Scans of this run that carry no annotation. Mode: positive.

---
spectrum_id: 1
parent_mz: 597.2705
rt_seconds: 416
mass_to_charge: [224.099, 227.117, 237.102, 238.106, 252.123, 279.106, 297.122, 298.136, 299.136, 311.137, 359.155, 374.180, 385.349, 402.180, 418.179, 435.178, 437.202, 465.227, 495.238, 569.267, 571.249, 597.269]
rel: [4, 5, 6, 6, 4, 3, 24, 4, 15, 19, 4, 3, 3, 5, 10, 4, 4, 4, 4, 5, 5, 100]

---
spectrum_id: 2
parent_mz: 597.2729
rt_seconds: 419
mass_to_charge: [157.100, 209.107, 239.115, 240.170, 247.241, 267.123, 268.119, 269.126, 279.112, 295.169, 297.131, 300.200, 311.139, 312.148, 365.208, 382.162, 385.351, 435.180, 464.186, 519.327, 571.240, 597.273]
rel: [12, 52, 17, 20, 12, 22, 17, 12, 16, 16, 40, 21, 90, 13, 16, 13, 15, 14, 16, 19, 12, 100]

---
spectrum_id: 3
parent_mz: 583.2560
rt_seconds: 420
mass_to_charge: [101.059, 192.085, 211.089, 227.122, 237.103, 251.117, 254.144, 268.226, 281.117, 297.123, 299.139, 353.285, 423.170, 448.185, 460.530, 496.203, 508.210, 568.234, 569.206, 580.351, 581.241, 583.252]
rel: [7, 8, 10, 16, 9, 9, 7, 7, 9, 20, 20, 9, 10, 8, 8, 8, 12, 10, 8, 10, 11, 100]

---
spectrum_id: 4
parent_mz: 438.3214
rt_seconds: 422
mass_to_charge: [83.086, 85.064, 95.087, 97.101, 119.092, 123.058, 141.050, 147.112, 149.133, 159.120, 165.075, 174.088, 184.072, 217.189, 256.210, 258.108, 273.195, 351.155, 383.340, 384.340, 436.316, 438.324]
rel: [5, 5, 7, 4, 4, 5, 4, 5, 11, 4, 4, 4, 5, 5, 5, 4, 5, 4, 4, 5, 5, 100]

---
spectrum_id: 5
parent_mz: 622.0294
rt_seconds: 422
mass_to_charge: [212.915, 227.926, 228.909, 245.935, 246.919, 247.933, 248.983, 250.918, 267.942, 274.929, 287.944, 289.942, 290.927, 352.940, 393.968, 415.974, 445.311, 455.990, 477.988, 540.006, 558.023, 622.029]
rel: [3, 2, 2, 4, 3, 4, 2, 2, 2, 2, 2, 3, 2, 2, 4, 2, 2, 2, 3, 11, 3, 100]

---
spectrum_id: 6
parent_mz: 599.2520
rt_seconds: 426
mass_to_charge: [194.118, 225.101, 238.108, 253.147, 269.130, 278.109, 283.148, 297.122, 307.008, 311.140, 315.174, 332.125, 339.138, 356.902, 374.223, 443.218, 447.153, 464.171, 497.163, 522.383, 597.273, 599.251]
rel: [21, 25, 24, 19, 28, 19, 26, 31, 22, 19, 29, 19, 19, 24, 22, 21, 19, 61, 21, 43, 100, 75]

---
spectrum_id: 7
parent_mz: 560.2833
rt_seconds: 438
mass_to_charge: [76.023, 131.995, 137.048, 145.019, 154.002, 177.032, 177.998, 223.022, 298.053, 304.272, 305.268, 320.190, 332.260, 333.274, 367.354, 389.274, 468.148, 485.247, 486.253, 487.256, 501.985, 560.283]
rel: [19, 12, 10, 21, 26, 15, 34, 30, 21, 8, 10, 9, 53, 13, 10, 9, 8, 22, 13, 8, 8, 100]

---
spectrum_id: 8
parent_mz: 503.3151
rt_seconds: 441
mass_to_charge: [83.075, 104.107, 145.105, 149.078, 165.163, 181.100, 184.119, 195.073, 249.196, 260.211, 285.188, 373.252, 374.256, 375.255, 385.072, 449.197, 464.274, 479.823, 485.316, 486.298, 487.306, 501.247]
rel: [15, 23, 15, 15, 16, 17, 19, 16, 15, 18, 25, 100, 45, 27, 15, 16, 22, 22, 54, 23, 20, 16]

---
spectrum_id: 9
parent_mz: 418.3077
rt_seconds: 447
mass_to_charge: [85.031, 100.073, 108.089, 119.085, 120.090, 129.065, 133.102, 135.110, 137.072, 144.100, 145.103, 151.116, 158.040, 161.125, 182.081, 204.113, 217.196, 235.099, 255.124, 273.198, 359.306, 418.305]
rel: [30, 13, 13, 49, 12, 14, 13, 19, 14, 16, 14, 13, 14, 12, 18, 12, 26, 14, 13, 14, 23, 100]

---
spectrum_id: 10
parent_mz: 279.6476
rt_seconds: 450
mass_to_charge: [86.097, 104.105, 112.991, 118.922, 125.002, 131.005, 136.936, 139.032, 148.053, 158.038, 162.950, 166.058, 180.956, 181.025, 183.038, 184.073, 198.970, 240.100, 241.107, 247.025, 255.000, 271.149]
rel: [7, 25, 23, 12, 32, 7, 9, 15, 6, 11, 30, 10, 10, 19, 7, 69, 13, 100, 14, 6, 7, 12]

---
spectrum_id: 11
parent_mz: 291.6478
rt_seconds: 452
mass_to_charge: [86.096, 104.108, 110.976, 119.082, 124.999, 128.983, 152.113, 181.027, 184.075, 185.010, 189.127, 191.109, 196.040, 217.124, 218.160, 233.154, 234.154, 240.102, 249.185, 250.189, 254.126, 270.157]
rel: [6, 9, 5, 6, 15, 5, 6, 6, 20, 5, 8, 7, 5, 9, 6, 28, 7, 25, 100, 26, 7, 6]

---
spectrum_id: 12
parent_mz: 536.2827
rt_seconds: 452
mass_to_charge: [122.030, 131.997, 153.999, 155.995, 177.039, 178.001, 184.073, 199.149, 251.103, 253.110, 277.214, 298.049, 299.122, 308.258, 322.227, 366.101, 402.217, 461.254, 486.206, 502.335, 534.307, 536.278]
rel: [24, 21, 73, 28, 34, 38, 64, 25, 22, 22, 24, 40, 27, 49, 22, 24, 21, 100, 21, 90, 30, 87]

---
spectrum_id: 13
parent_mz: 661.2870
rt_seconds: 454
mass_to_charge: [160.077, 184.101, 224.097, 225.103, 226.109, 227.111, 228.091, 240.125, 253.136, 254.140, 255.115, 283.117, 313.158, 314.158, 317.105, 329.146, 342.150, 347.144, 425.168, 497.207, 659.250, 661.286]
rel: [6, 9, 7, 11, 7, 6, 6, 7, 8, 7, 16, 7, 78, 19, 8, 8, 7, 8, 7, 8, 7, 100]

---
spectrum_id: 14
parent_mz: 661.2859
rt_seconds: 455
mass_to_charge: [104.103, 117.018, 149.130, 184.074, 187.086, 207.107, 211.129, 227.122, 228.126, 313.159, 315.139, 329.149, 330.162, 369.963, 385.288, 387.217, 479.194, 483.242, 499.207, 520.337, 542.320, 661.288]
rel: [15, 11, 10, 25, 11, 23, 12, 12, 12, 18, 19, 15, 21, 10, 17, 11, 13, 12, 13, 12, 17, 100]

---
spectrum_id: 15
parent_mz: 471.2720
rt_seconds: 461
mass_to_charge: [95.082, 104.109, 136.122, 184.074, 189.089, 217.085, 231.103, 233.078, 252.749, 276.135, 277.146, 289.221, 304.154, 311.125, 390.202, 418.304, 428.320, 452.222, 466.067, 468.347, 469.353, 471.273]
rel: [5, 10, 4, 8, 3, 5, 4, 4, 5, 17, 5, 4, 4, 3, 4, 4, 4, 4, 4, 14, 9, 100]

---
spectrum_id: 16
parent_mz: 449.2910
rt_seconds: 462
mass_to_charge: [122.108, 135.080, 135.120, 193.106, 195.109, 213.128, 219.129, 220.144, 267.170, 287.198, 299.201, 353.257, 359.164, 385.270, 386.187, 403.282, 413.237, 413.271, 432.282, 447.244, 447.363, 449.293]
rel: [16, 15, 19, 16, 13, 12, 15, 16, 16, 12, 14, 13, 15, 13, 26, 17, 16, 20, 15, 15, 13, 100]

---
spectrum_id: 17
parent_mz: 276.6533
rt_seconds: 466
mass_to_charge: [81.071, 95.089, 97.070, 98.977, 104.109, 109.100, 125.092, 135.115, 152.112, 155.141, 163.117, 177.034, 179.109, 180.964, 184.076, 189.128, 194.082, 196.934, 224.131, 225.117, 240.097, 255.984]
rel: [36, 32, 32, 55, 38, 46, 34, 75, 34, 26, 31, 28, 29, 88, 100, 38, 45, 57, 66, 34, 41, 29]

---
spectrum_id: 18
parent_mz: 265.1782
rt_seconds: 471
mass_to_charge: [93.069, 104.109, 113.056, 118.919, 119.082, 154.939, 172.951, 184.081, 190.959, 192.957, 206.085, 210.966, 220.131, 239.126, 240.104, 241.024, 244.109, 246.993, 248.247, 259.120, 265.179]
rel: [5, 4, 3, 11, 4, 5, 4, 3, 4, 3, 5, 2, 6, 4, 8, 4, 4, 2, 3, 4, 100]

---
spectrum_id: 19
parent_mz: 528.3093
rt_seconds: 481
mass_to_charge: [85.028, 146.103, 146.979, 163.116, 184.064, 184.115, 185.070, 226.114, 245.089, 281.301, 292.062, 313.253, 387.286, 401.280, 406.767, 449.299, 482.253, 494.795, 498.781, 511.306, 526.354, 528.316]
rel: [32, 21, 25, 17, 16, 16, 16, 17, 22, 20, 17, 16, 100, 19, 19, 18, 22, 16, 17, 16, 17, 71]

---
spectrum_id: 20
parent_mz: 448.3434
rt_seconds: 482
mass_to_charge: [81.069, 85.029, 85.065, 97.068, 109.104, 111.083, 121.100, 125.001, 147.087, 147.115, 161.129, 184.073, 191.182, 249.020, 277.214, 307.260, 333.210, 347.262, 397.271, 431.310, 446.340, 448.343]
rel: [13, 14, 9, 13, 14, 10, 9, 9, 13, 9, 9, 15, 13, 10, 11, 10, 10, 9, 11, 9, 11, 100]

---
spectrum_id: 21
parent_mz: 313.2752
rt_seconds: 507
mass_to_charge: [85.101, 95.083, 101.058, 131.090, 149.026, 151.112, 152.965, 165.055, 165.163, 214.114, 220.112, 228.118, 241.140, 257.250, 271.085, 275.254, 277.073, 280.232, 293.180, 295.237, 300.173, 313.272]
rel: [22, 28, 12, 13, 17, 14, 12, 13, 24, 12, 12, 19, 13, 27, 16, 13, 17, 13, 15, 16, 12, 100]

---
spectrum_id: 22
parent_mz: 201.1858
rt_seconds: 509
mass_to_charge: [81.069, 83.085, 89.062, 97.092, 97.991, 103.075, 107.090, 117.095, 121.088, 122.106, 131.971, 139.151, 145.121, 149.132, 154.050, 162.971, 177.983, 179.110, 181.157, 183.234, 186.111, 201.184]
rel: [21, 9, 35, 9, 14, 43, 9, 8, 9, 7, 10, 10, 16, 11, 11, 11, 8, 10, 9, 9, 8, 100]

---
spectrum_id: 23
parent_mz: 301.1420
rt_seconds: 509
mass_to_charge: [109.104, 118.916, 119.082, 131.087, 159.084, 175.146, 181.084, 204.102, 210.092, 212.099, 212.240, 225.103, 226.107, 227.119, 240.245, 241.131, 271.073, 275.150, 279.229, 299.136, 299.279, 301.145]
rel: [5, 4, 8, 4, 7, 6, 4, 4, 5, 7, 4, 4, 5, 8, 5, 4, 5, 8, 4, 8, 8, 100]

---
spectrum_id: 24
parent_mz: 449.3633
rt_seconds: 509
mass_to_charge: [95.088, 123.118, 125.097, 139.111, 149.137, 159.116, 223.168, 257.158, 280.305, 285.178, 289.219, 303.232, 337.276, 389.260, 390.235, 401.329, 411.325, 414.337, 431.360, 433.332, 447.354, 449.357]
rel: [36, 25, 26, 23, 26, 24, 35, 25, 39, 21, 45, 40, 38, 54, 18, 18, 18, 18, 41, 28, 23, 100]

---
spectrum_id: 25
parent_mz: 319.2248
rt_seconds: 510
mass_to_charge: [81.071, 182.095, 183.090, 184.108, 184.944, 195.086, 211.151, 213.102, 240.132, 241.134, 257.148, 274.974, 292.088, 298.105, 298.897, 299.117, 300.150, 301.081, 303.075, 303.167, 306.124, 319.228]
rel: [10, 11, 5, 6, 7, 7, 5, 10, 8, 8, 11, 7, 4, 4, 11, 4, 7, 8, 5, 7, 9, 100]

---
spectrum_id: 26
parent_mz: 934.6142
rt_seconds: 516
mass_to_charge: [104.107, 120.081, 125.000, 184.074, 185.078, 186.077, 341.311, 487.272, 506.356, 524.373, 525.375, 526.380, 546.357, 547.352]
rel: [2, 1, 3, 100, 9, 1, 1, 2, 2, 39, 14, 3, 8, 1]

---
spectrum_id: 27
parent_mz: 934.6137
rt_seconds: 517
mass_to_charge: [104.107, 125.000, 133.109, 184.074, 185.076, 247.077, 249.253, 256.898, 341.298, 371.156, 459.333, 487.283, 506.352, 507.363, 517.286, 521.285, 524.373, 525.379, 526.373, 546.356, 625.068, 932.585]
rel: [3, 4, 2, 100, 8, 2, 1, 2, 2, 2, 2, 2, 3, 2, 2, 1, 51, 13, 2, 4, 2, 2]

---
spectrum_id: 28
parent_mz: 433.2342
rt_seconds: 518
mass_to_charge: [131.086, 147.117, 184.077, 187.150, 195.004, 199.101, 210.141, 229.147, 263.237, 267.222, 273.125, 306.223, 313.281, 314.289, 323.229, 371.296, 409.311, 415.221, 417.301, 431.279, 431.313, 433.236]
rel: [5, 5, 6, 8, 7, 5, 5, 6, 5, 5, 5, 5, 9, 5, 5, 5, 7, 7, 6, 12, 8, 100]

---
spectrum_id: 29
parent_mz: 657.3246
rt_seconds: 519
mass_to_charge: [147.115, 159.041, 179.980, 180.093, 183.062, 184.076, 197.079, 229.040, 230.095, 273.107, 286.157, 291.095, 329.176, 330.177, 345.170, 389.191, 443.787, 446.231, 449.205, 583.252, 655.414, 657.324]
rel: [6, 5, 7, 5, 7, 19, 6, 8, 6, 9, 8, 6, 9, 8, 8, 11, 6, 7, 7, 19, 6, 100]

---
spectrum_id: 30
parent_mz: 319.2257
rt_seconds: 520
mass_to_charge: [81.068, 107.088, 112.998, 119.083, 156.103, 191.176, 203.020, 210.093, 243.097, 245.140, 247.091, 249.070, 249.130, 249.184, 279.113, 284.044, 293.160, 299.137, 306.752, 307.150, 316.997, 319.228]
rel: [4, 8, 4, 4, 6, 4, 4, 4, 6, 4, 3, 6, 5, 4, 5, 5, 3, 3, 5, 3, 4, 100]

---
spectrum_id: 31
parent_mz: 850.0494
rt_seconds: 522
mass_to_charge: [109.106, 175.990, 184.074, 185.135, 191.007, 210.933, 221.131, 228.913, 245.941, 341.307, 491.342, 493.211, 515.277, 563.965, 675.981, 676.980, 807.925, 808.001, 809.009, 831.555, 847.535, 850.045]
rel: [7, 6, 31, 5, 5, 5, 5, 5, 5, 4, 5, 4, 4, 5, 5, 5, 6, 100, 10, 4, 5, 14]

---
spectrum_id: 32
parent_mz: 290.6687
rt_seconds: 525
mass_to_charge: [86.098, 97.101, 112.992, 118.918, 125.000, 131.005, 141.999, 148.040, 162.938, 184.075, 188.935, 198.079, 226.016, 231.924, 258.020, 260.074, 260.209, 263.162, 273.145, 274.019, 276.806, 281.953]
rel: [48, 28, 100, 21, 27, 21, 20, 26, 29, 70, 26, 21, 24, 21, 20, 26, 26, 30, 25, 56, 21, 27]

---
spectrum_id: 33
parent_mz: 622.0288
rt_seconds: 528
mass_to_charge: [184.075, 217.121, 227.928, 229.921, 245.936, 246.925, 254.926, 269.936, 289.938, 290.931, 299.677, 309.121, 321.241, 329.957, 393.972, 413.978, 455.989, 475.995, 477.990, 540.008, 558.017, 622.029]
rel: [28, 3, 4, 3, 2, 2, 3, 5, 3, 3, 3, 3, 3, 4, 6, 3, 2, 5, 3, 8, 6, 100]

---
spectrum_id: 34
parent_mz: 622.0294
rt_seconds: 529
mass_to_charge: [140.067, 184.074, 185.079, 185.949, 204.979, 217.125, 227.931, 245.939, 246.922, 269.932, 287.950, 290.923, 321.234, 323.254, 331.962, 351.961, 411.979, 475.997, 477.983, 540.007, 558.015, 622.030]
rel: [2, 22, 2, 2, 2, 2, 2, 3, 3, 3, 3, 2, 2, 6, 2, 2, 2, 4, 5, 11, 3, 100]

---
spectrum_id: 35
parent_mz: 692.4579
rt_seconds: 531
mass_to_charge: [89.062, 121.066, 124.998, 133.084, 137.058, 149.136, 161.076, 165.093, 184.073, 185.077, 234.191, 277.218, 333.133, 339.191, 341.283, 343.249, 365.162, 421.198, 506.378, 604.841, 689.565, 692.460]
rel: [8, 10, 6, 10, 6, 8, 5, 6, 100, 8, 6, 9, 6, 5, 6, 6, 7, 5, 5, 6, 8, 67]

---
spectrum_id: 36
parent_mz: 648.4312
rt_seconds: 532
mass_to_charge: [89.057, 121.065, 124.999, 133.087, 147.082, 149.098, 165.090, 177.115, 181.085, 184.074, 185.074, 233.189, 277.215, 317.211, 390.301, 423.261, 460.294, 483.006, 499.771, 603.397, 646.407, 648.431]
rel: [7, 8, 11, 7, 9, 7, 19, 11, 6, 100, 6, 16, 15, 9, 6, 5, 6, 5, 6, 8, 30, 88]

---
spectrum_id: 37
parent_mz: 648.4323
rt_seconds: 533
mass_to_charge: [89.062, 104.106, 123.117, 133.085, 184.073, 193.125, 200.127, 233.191, 277.215, 301.118, 305.086, 307.142, 366.168, 371.755, 471.353, 477.745, 521.299, 560.372, 597.300, 603.429, 646.409, 648.433]
rel: [6, 3, 3, 4, 100, 3, 3, 5, 8, 4, 3, 4, 4, 5, 3, 3, 4, 4, 4, 3, 27, 53]

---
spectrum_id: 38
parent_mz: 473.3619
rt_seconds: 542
mass_to_charge: [89.060, 95.086, 109.101, 121.103, 145.102, 171.116, 179.181, 181.100, 184.072, 213.126, 213.164, 231.174, 297.240, 299.134, 315.182, 341.244, 377.267, 429.256, 436.350, 437.342, 456.358, 471.214]
rel: [47, 87, 54, 40, 54, 51, 40, 38, 76, 41, 49, 46, 40, 39, 68, 47, 60, 43, 41, 100, 52, 46]

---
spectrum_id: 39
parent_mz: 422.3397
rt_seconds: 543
mass_to_charge: [86.098, 100.076, 133.085, 142.028, 142.055, 144.096, 159.116, 164.985, 171.122, 189.109, 221.122, 251.209, 252.202, 278.146, 280.216, 289.181, 332.178, 343.185, 374.307, 403.320, 414.236, 420.320]
rel: [14, 9, 14, 100, 10, 13, 14, 10, 10, 9, 11, 12, 10, 10, 10, 12, 10, 10, 14, 34, 9, 11]

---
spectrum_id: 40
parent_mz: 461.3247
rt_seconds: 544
mass_to_charge: [81.071, 86.097, 125.000, 145.102, 147.117, 161.103, 161.131, 184.074, 185.077, 211.110, 235.174, 277.219, 313.216, 331.222, 417.342, 427.321, 429.331, 445.332, 446.341, 447.344, 459.312, 461.325]
rel: [3, 11, 24, 3, 3, 3, 3, 100, 4, 3, 2, 3, 3, 2, 4, 4, 6, 4, 3, 4, 16, 41]

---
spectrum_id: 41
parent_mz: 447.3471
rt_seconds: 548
mass_to_charge: [79.054, 119.079, 121.100, 131.085, 133.100, 141.074, 145.100, 147.119, 157.096, 175.148, 184.076, 187.151, 215.108, 349.265, 385.313, 409.308, 411.328, 429.331, 431.348, 445.283, 445.321, 447.349]
rel: [27, 20, 31, 25, 24, 23, 26, 43, 25, 21, 36, 22, 24, 20, 19, 23, 46, 42, 53, 22, 25, 100]

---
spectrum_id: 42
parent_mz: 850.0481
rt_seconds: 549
mass_to_charge: [125.001, 165.104, 184.075, 185.080, 246.923, 253.125, 297.930, 319.939, 459.318, 485.328, 487.331, 489.354, 505.360, 543.961, 583.977, 636.440, 675.977, 808.000, 809.006, 846.545, 847.555, 850.047]
rel: [5, 3, 100, 5, 3, 3, 3, 3, 3, 3, 3, 3, 4, 3, 5, 3, 11, 48, 9, 3, 4, 11]

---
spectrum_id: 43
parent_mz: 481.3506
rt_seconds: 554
mass_to_charge: [107.084, 119.084, 133.108, 145.099, 161.133, 163.114, 245.224, 260.212, 279.215, 289.220, 303.234, 305.250, 345.249, 363.258, 411.333, 419.353, 429.337, 445.336, 447.339, 465.355, 479.331, 481.349]
rel: [21, 19, 14, 14, 24, 17, 14, 23, 16, 17, 12, 21, 14, 14, 13, 15, 22, 23, 14, 32, 62, 100]

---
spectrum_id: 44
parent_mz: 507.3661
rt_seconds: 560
mass_to_charge: [81.075, 135.119, 199.148, 225.112, 227.126, 228.132, 233.077, 247.172, 279.233, 289.286, 339.250, 437.336, 445.383, 453.329, 471.347, 472.355, 473.361, 489.360, 491.375, 504.337, 505.350, 507.364]
rel: [5, 6, 6, 12, 23, 8, 7, 8, 9, 6, 8, 6, 7, 7, 7, 6, 11, 9, 8, 8, 90, 100]

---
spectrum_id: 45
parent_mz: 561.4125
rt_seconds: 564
mass_to_charge: [88.060, 89.059, 95.084, 121.067, 124.999, 149.101, 163.113, 170.992, 184.077, 263.143, 324.153, 342.672, 358.209, 382.337, 505.296, 523.261, 543.395, 544.408, 558.377, 559.391, 559.524, 561.413]
rel: [3, 5, 3, 4, 4, 5, 3, 3, 7, 3, 4, 4, 3, 3, 3, 5, 5, 5, 9, 7, 4, 100]

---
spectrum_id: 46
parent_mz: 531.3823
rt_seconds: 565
mass_to_charge: [96.090, 117.070, 121.098, 123.118, 145.105, 171.121, 179.146, 195.135, 197.087, 239.179, 290.183, 307.174, 311.255, 337.207, 371.259, 412.364, 483.287, 497.361, 511.354, 516.369, 529.348, 531.384]
rel: [2, 3, 2, 3, 2, 2, 2, 2, 2, 2, 2, 2, 3, 2, 2, 2, 2, 2, 2, 3, 10, 100]

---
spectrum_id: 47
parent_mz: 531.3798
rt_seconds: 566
mass_to_charge: [159.007, 171.122, 186.988, 187.149, 195.142, 223.171, 263.163, 272.922, 305.178, 337.203, 371.335, 388.263, 481.365, 487.376, 497.366, 499.369, 515.392, 517.389, 528.369, 528.413, 529.351, 531.380]
rel: [2, 3, 2, 2, 2, 3, 3, 2, 3, 2, 2, 3, 2, 2, 4, 2, 3, 3, 2, 2, 15, 100]

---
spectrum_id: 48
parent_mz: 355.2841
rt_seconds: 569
mass_to_charge: [95.087, 97.102, 109.100, 111.116, 123.118, 135.117, 137.133, 141.129, 149.135, 163.150, 175.149, 179.178, 184.073, 189.163, 209.077, 245.224, 263.236, 264.246, 337.275, 338.283, 353.295, 355.283]
rel: [12, 5, 5, 4, 8, 7, 15, 4, 4, 8, 4, 5, 9, 5, 4, 12, 28, 5, 16, 6, 5, 100]

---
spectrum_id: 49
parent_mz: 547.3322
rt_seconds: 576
mass_to_charge: [165.070, 184.077, 263.047, 264.051, 317.185, 319.109, 320.111, 335.186, 337.116, 375.172, 376.177, 377.181, 393.181, 431.236, 432.237, 487.298, 488.301, 489.303, 509.282, 510.290, 523.321, 545.363]
rel: [2, 2, 45, 7, 3, 51, 8, 1, 1, 100, 26, 6, 2, 43, 13, 80, 26, 5, 23, 4, 1, 2]

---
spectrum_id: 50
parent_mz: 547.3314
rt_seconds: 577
mass_to_charge: [183.082, 184.073, 263.047, 264.051, 281.062, 319.111, 320.114, 336.725, 375.173, 376.175, 377.179, 393.183, 431.239, 432.239, 487.223, 487.297, 488.303, 489.299, 509.276, 510.290, 545.243, 545.383]
rel: [1, 3, 42, 7, 1, 43, 8, 2, 100, 20, 4, 3, 32, 13, 2, 86, 29, 3, 15, 5, 1, 3]

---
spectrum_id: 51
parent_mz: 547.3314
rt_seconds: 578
mass_to_charge: [104.107, 111.120, 184.073, 243.078, 263.047, 264.049, 319.111, 320.112, 375.173, 376.174, 377.179, 393.193, 431.236, 432.239, 487.299, 488.302, 489.306, 505.315, 509.282, 510.288, 544.349, 545.381]
rel: [2, 1, 4, 2, 32, 4, 22, 7, 69, 11, 3, 2, 38, 10, 100, 40, 6, 2, 13, 3, 2, 4]

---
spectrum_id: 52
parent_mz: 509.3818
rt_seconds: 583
mass_to_charge: [81.070, 121.100, 181.101, 184.073, 203.184, 227.127, 271.106, 279.229, 331.260, 339.252, 340.258, 345.283, 456.354, 471.351, 475.386, 489.314, 490.370, 491.369, 493.392, 506.357, 507.367, 509.381]
rel: [4, 4, 3, 3, 3, 33, 3, 3, 3, 17, 3, 4, 4, 3, 4, 4, 3, 6, 6, 5, 69, 100]

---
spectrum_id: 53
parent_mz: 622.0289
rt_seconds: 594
mass_to_charge: [184.073, 227.928, 229.920, 245.938, 246.921, 247.933, 267.944, 289.939, 291.938, 309.952, 311.303, 316.940, 351.958, 367.197, 373.967, 393.971, 413.971, 455.992, 540.005, 619.424, 619.453, 622.030]
rel: [3, 2, 2, 5, 2, 3, 2, 2, 2, 3, 4, 2, 3, 3, 2, 4, 2, 2, 12, 2, 2, 100]

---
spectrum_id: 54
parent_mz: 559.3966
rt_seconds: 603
mass_to_charge: [81.069, 97.101, 121.101, 135.116, 140.068, 145.104, 205.163, 223.174, 263.236, 319.224, 335.227, 337.226, 339.246, 475.227, 502.324, 505.428, 506.426, 521.412, 543.411, 557.290, 557.383, 559.396]
rel: [4, 2, 2, 2, 3, 2, 3, 3, 4, 2, 3, 3, 2, 2, 2, 6, 2, 2, 3, 3, 100, 83]

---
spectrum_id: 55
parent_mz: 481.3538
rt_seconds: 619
mass_to_charge: [81.071, 109.103, 123.080, 125.097, 133.103, 147.119, 151.112, 163.147, 193.117, 231.211, 259.209, 263.241, 277.217, 278.224, 279.230, 295.228, 443.389, 447.349, 478.357, 478.392, 479.265, 479.366]
rel: [5, 8, 3, 4, 4, 6, 14, 4, 4, 4, 7, 4, 100, 24, 6, 35, 5, 3, 9, 4, 5, 5]

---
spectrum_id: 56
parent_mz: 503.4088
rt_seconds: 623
mass_to_charge: [95.086, 105.070, 119.087, 121.104, 123.116, 135.114, 149.097, 193.122, 221.157, 261.260, 359.295, 375.303, 393.309, 443.386, 466.378, 467.388, 483.396, 485.391, 500.294, 501.377, 501.411, 503.410]
rel: [21, 15, 21, 26, 15, 23, 17, 18, 18, 16, 15, 15, 17, 19, 14, 17, 16, 17, 17, 20, 32, 100]

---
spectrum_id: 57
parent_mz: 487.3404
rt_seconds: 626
mass_to_charge: [81.073, 95.085, 161.131, 179.144, 184.068, 189.089, 201.167, 209.113, 209.138, 223.174, 247.168, 263.161, 301.213, 319.224, 321.241, 322.251, 341.216, 363.288, 375.328, 405.374, 485.361, 487.345]
rel: [13, 11, 16, 9, 9, 12, 12, 17, 8, 8, 16, 45, 9, 11, 53, 19, 8, 9, 11, 8, 21, 100]

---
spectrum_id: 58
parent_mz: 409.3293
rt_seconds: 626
mass_to_charge: [91.053, 99.080, 115.052, 119.083, 184.074, 209.151, 220.182, 235.209, 279.239, 319.192, 323.188, 337.211, 345.333, 352.187, 370.147, 375.323, 389.347, 391.222, 393.337, 396.851, 407.792, 409.332]
rel: [6, 6, 7, 8, 35, 6, 6, 6, 10, 9, 6, 25, 7, 6, 6, 15, 17, 8, 8, 7, 7, 100]

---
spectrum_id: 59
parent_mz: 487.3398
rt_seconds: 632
mass_to_charge: [173.114, 209.075, 209.119, 211.130, 237.145, 239.164, 240.168, 245.152, 246.158, 247.167, 248.172, 263.163, 264.169, 265.178, 266.182, 267.188, 273.182, 274.189, 321.240, 485.320, 485.359, 487.340]
rel: [2, 2, 6, 6, 9, 12, 2, 100, 13, 26, 6, 69, 7, 63, 3, 2, 4, 2, 3, 4, 5, 90]

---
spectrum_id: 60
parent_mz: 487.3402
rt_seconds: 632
mass_to_charge: [209.115, 211.129, 219.140, 237.149, 239.164, 240.166, 245.153, 246.156, 247.167, 248.168, 263.163, 264.164, 265.178, 266.182, 273.183, 301.216, 321.246, 469.405, 473.374, 485.320, 485.356, 487.340]
rel: [5, 6, 2, 6, 24, 4, 100, 16, 24, 3, 63, 8, 52, 4, 9, 4, 4, 2, 3, 4, 5, 88]

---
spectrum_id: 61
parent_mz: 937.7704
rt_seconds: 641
mass_to_charge: [123.042, 184.073, 219.137, 221.165, 291.233, 367.360, 395.170, 415.359, 433.367, 451.369, 469.336, 469.390, 470.393, 471.341, 471.397, 489.346, 491.312, 491.372, 492.376, 493.382, 505.267, 561.401]
rel: [3, 3, 3, 3, 3, 4, 3, 16, 11, 5, 4, 23, 10, 4, 3, 6, 3, 100, 25, 8, 3, 4]

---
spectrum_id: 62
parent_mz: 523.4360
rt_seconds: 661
mass_to_charge: [81.070, 83.086, 95.085, 101.060, 109.102, 111.045, 129.055, 135.118, 149.098, 184.074, 391.361, 405.371, 469.404, 485.406, 487.415, 503.410, 504.413, 505.427, 506.432, 521.306, 521.423, 523.432]
rel: [28, 34, 26, 50, 22, 45, 52, 28, 24, 27, 22, 23, 42, 23, 31, 100, 38, 97, 38, 30, 34, 81]

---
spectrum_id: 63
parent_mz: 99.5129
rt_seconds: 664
mass_to_charge: [76.932, 78.999, 83.089, 83.996, 88.004, 89.002, 96.977, 97.010, 97.034, 98.007]
rel: [6, 4, 5, 6, 89, 6, 8, 100, 8, 15]

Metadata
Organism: Homo sapiens
Instrument: maXis 4G
Preparation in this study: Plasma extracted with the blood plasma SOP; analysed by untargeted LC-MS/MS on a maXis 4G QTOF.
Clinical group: healthy
Material: blood plasma
Data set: Nobel twin study blood plasma
Accession: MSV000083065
